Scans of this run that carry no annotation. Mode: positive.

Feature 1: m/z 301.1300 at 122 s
strong (>30%): 83.0491 84.0444 84.0808 86.0965 93.0701 111.0440 125.0961 126.0551 129.0545 166.0500 172.9555 193.0852 241.1198 255.1354 283.1294 283.1674 284.1122 286.1518
medium (5-30%): 105.0698 107.0854 135.0802 181.0477 240.1229 241.1571

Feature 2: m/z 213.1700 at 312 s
strong (>30%): 153.1469 171.1574
medium (5-30%): 152.1435 170.1541

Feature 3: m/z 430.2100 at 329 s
strong (>30%): 89.0599 117.0549 215.1071 243.1016 247.0960 257.1180 271.0994 271.1323 275.0946 275.1255 289.1070 289.1428 299.1276 303.1225 307.1172 317.1019 317.1387 321.1339 331.1178 331.1542 335.1121 335.1492 345.1341 349.1280 349.1656 359.1491 363.1066 363.1449 367.1389 377.1216 377.1604 381.1111 381.1609 395.1331 395.1711 413.1357

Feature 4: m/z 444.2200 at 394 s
strong (>30%): 109.0651 135.0801 203.1070 215.1068 229.1225 243.1021 257.1183 271.1325 285.1115 289.1124 289.1428 299.1271 303.1222 303.1589 313.1428 317.1013 317.1383 331.1169 331.1541 335.1488 345.1328 349.1274 349.1652 359.1489 363.1424 363.1808 367.1342 367.1786 377.1210 377.1597 381.1510 391.1774 395.1263 395.1797 409.1382 409.1949

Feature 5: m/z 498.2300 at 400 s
strong (>30%): 81.0700 89.0597 93.0699 95.0854 105.0700 107.0856 109.0648 117.0544 121.0648 133.1013 153.0912 199.1120 255.1015 269.1166 283.1324 297.1477 311.1275 325.1443 339.1587 343.1535 353.1378 357.1327 357.1700 367.1525 385.1651 403.1808 413.1579 417.1505 417.1911 431.1736 435.1620 445.1842 447.3459 449.1884 463.1991 481.2163

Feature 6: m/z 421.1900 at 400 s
strong (>30%): 297.1487 325.1435 403.1746 421.1861
medium (5-30%): 81.0700 93.0697 105.0695 107.0854 109.0647 119.0859 121.0650 133.1012 135.0803 159.0806 161.0949 173.0955 185.0962 195.1168 211.1130 241.1232 255.1368 269.1171 269.1551 279.1370 283.1327 311.1273 315.1584 329.1773 339.1596 343.1544 357.1702 361.1647 371.1486 375.1843 385.1644 389.1693

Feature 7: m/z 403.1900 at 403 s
strong (>30%): 403.1904
medium (5-30%): 81.0700 93.0699 95.0492 107.0855 109.0648 119.0859 129.0185 133.1015 145.1014 163.0755 171.1166 185.0812 297.1488 325.1432 385.1611
weak (<5%): 83.0493 99.0441 105.0700 109.1012 121.0650 121.1012 123.0803 135.0805 147.0805 149.0596 157.0135 161.0962 167.0704 169.1014 173.0965 177.0911 201.0915 368.1799 371.1556 385.2026

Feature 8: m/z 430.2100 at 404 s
strong (>30%): 99.0441 119.0858 205.0859 215.1073 219.1012 229.1229 233.1173 243.1014 257.1169 261.1118 271.0977 271.1327 275.1276 285.1117 289.1075 289.1432 299.1268 303.1220 307.1537 317.1378 321.1331 331.1164 335.1482 339.1446 343.3036 345.1327 349.1290 349.1624 353.1593 363.1433 367.1776 377.1585 381.1551 395.1706 413.1870
medium (5-30%): 231.1020

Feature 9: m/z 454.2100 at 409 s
strong (>30%): 99.0441 111.0442 119.0856 135.0805 145.1012 157.1013 173.0964 177.0915 183.1169 187.1115 201.0914 253.1236 267.1384 299.1277 313.1432 317.1380 327.1220 327.1583 341.1394 341.1713 345.1339 355.1543 359.1486 359.1869 369.1326 373.1644 377.1601 387.1424 391.1756 401.1531 401.2065 405.1515 419.1643 419.2111 437.1782 447.3487

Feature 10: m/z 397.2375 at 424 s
strong (>30%): 133.1012 145.1013 171.1169 199.1114 213.1276 227.1077 241.1229 259.1331 287.1277 301.1432 319.1537 347.1488 365.2921 397.2408
medium (5-30%): 93.0700 105.0697 107.0858 109.0648 119.0856 121.1012 135.0806 149.0964 151.0756 157.1015 159.0810 161.0961 173.0961 203.1062 217.1227 245.1167 269.1171 273.1486 329.1386 362.1683 379.1770 380.1776

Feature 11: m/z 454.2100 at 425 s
strong (>30%): 107.0855 119.0855 161.0959 229.1227 239.1078 243.1381 253.1222 271.1328 281.1170 285.1479 299.1274 313.1429 317.1374 327.1224 327.1594 331.1539 341.1380 341.1755 345.1328 359.1484 359.1859 369.1728 373.1670 373.1971 377.1574 387.1396 387.1898 391.1742 401.1507 401.2035 405.1518 419.1636 419.2097 437.1744 447.3481 454.2120

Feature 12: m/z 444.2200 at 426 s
strong (>30%): 109.0646 123.0806 215.1069 219.1015 229.1225 257.1169 261.1119 271.1328 275.1280 285.1116 285.1483 289.1071 289.1430 299.1273 303.1226 303.1586 307.1172 313.1430 317.1014 317.1386 321.1331 331.1163 331.1534 335.1484 349.1272 349.1649 359.1485 363.1426 363.1828 367.1358 377.1602 381.1973 391.1745 395.1746 409.1367 409.1927

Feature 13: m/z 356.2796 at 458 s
strong (>30%): 81.0701 88.0759 95.0855 121.1014 123.1169 133.1012 145.1013 157.1013 159.1167 173.0959 177.0915 201.0914 215.1067 215.1438 219.1373 229.1223 233.1171 233.1528 243.1383 247.1329 261.1488 275.1278 275.1625 279.1227 279.1573 289.1434 293.1383 293.1743 303.1589 307.1595 321.1327 321.1696 339.1418 339.1808 356.2838
medium (5-30%): 109.0646

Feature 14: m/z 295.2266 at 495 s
strong (>30%): 295.2249
medium (5-30%): 81.0702 91.0543 93.0700 95.0855 105.0700 107.0856 109.0649 109.1014 115.0392 119.0857 121.1013 133.1014 135.0806 143.0856 147.0806 147.1169 157.1014 161.0963 171.1170 173.1323 175.1120 185.0965 185.1322 189.1272 203.1068 207.1015 217.1228 221.1169 235.1323 245.1182 245.1542 263.1281 277.1460 277.1800 277.2157

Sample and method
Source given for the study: environmental samples
Instrument: Q Exactive
Extract: solid-phase extraction (PPL)
Setting: coral reef, Moorea
Material: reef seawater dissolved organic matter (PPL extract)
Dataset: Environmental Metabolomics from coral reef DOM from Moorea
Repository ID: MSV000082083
